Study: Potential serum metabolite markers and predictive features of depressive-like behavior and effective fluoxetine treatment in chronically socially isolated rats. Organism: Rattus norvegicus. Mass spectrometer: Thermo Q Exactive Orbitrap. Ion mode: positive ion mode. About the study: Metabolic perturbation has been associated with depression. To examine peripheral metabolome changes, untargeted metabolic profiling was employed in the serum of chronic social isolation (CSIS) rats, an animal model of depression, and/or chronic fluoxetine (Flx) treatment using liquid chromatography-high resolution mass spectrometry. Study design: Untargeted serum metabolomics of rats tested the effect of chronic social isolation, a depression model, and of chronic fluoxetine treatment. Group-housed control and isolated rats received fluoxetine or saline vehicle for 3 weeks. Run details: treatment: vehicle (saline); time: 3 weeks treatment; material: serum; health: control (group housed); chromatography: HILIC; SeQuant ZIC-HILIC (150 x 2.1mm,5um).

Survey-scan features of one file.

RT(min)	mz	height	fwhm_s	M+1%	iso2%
6.67	180.989	3.5e4	70	-	-
6.67	484.066	3.4e4	27	-	-
6.67	162.112	3.0e4	37	-	-
6.73	457.184	9.8e5	13	21	28
6.73	84.081	8.0e5	43	-	-
6.73	216.159	5.9e5	17	-	-
6.73	184.064	5.3e5	13	-	-
6.73	218.113	4.9e5	13	-	-
6.73	158.117	3.7e5	17	-	-
6.73	159.076	3.4e5	13	-	-
6.73	201.087	3.3e5	13	-	-
6.73	286.201	2.4e5	20	-	-
6.73	181.133	3.9e4	26	-	-
6.73	82.065	2.6e4	23	-	-
6.78	271.092	1.3e5	14	-	-
6.78	210.112	1.1e5	13	-	-
6.78	83.080	1.0e5	23	-	-
6.78	489.313	1.0e5	17	86	-
6.78	88.112	8.6e4	37	-	-
6.78	241.154	8.6e4	13	-	-
6.78	114.055	5.4e4	26	-	-
6.78	223.988	4.7e4	67	-	-
6.84	776.557	7.7e5	10	46	-
6.84	804.588	2.9e5	14	-	-
6.84	806.603	2.5e5	10	-	-
6.84	110.521	5.0e4	44	-	-
6.84	251.185	3.8e4	84	-	-
6.84	256.101	2.8e4	20	-	-
6.90	750.541	1.6e6	14	45	-
6.90	302.305	1.4e6	14	-	-
6.90	74.060	1.3e6	27	6	-
6.90	724.526	1.0e6	10	42	-
6.90	748.526	1.0e6	14	-	-
6.90	780.588	8.4e5	14	35	-
6.90	778.572	4.6e5	14	50	-
6.90	342.336	3.3e5	20	-	-
6.90	262.128	3.3e5	14	-	-
6.90	83.052	1.8e5	47	-	-
6.90	808.619	1.6e5	14	49	-
6.90	244.117	7.3e4	21	-	-
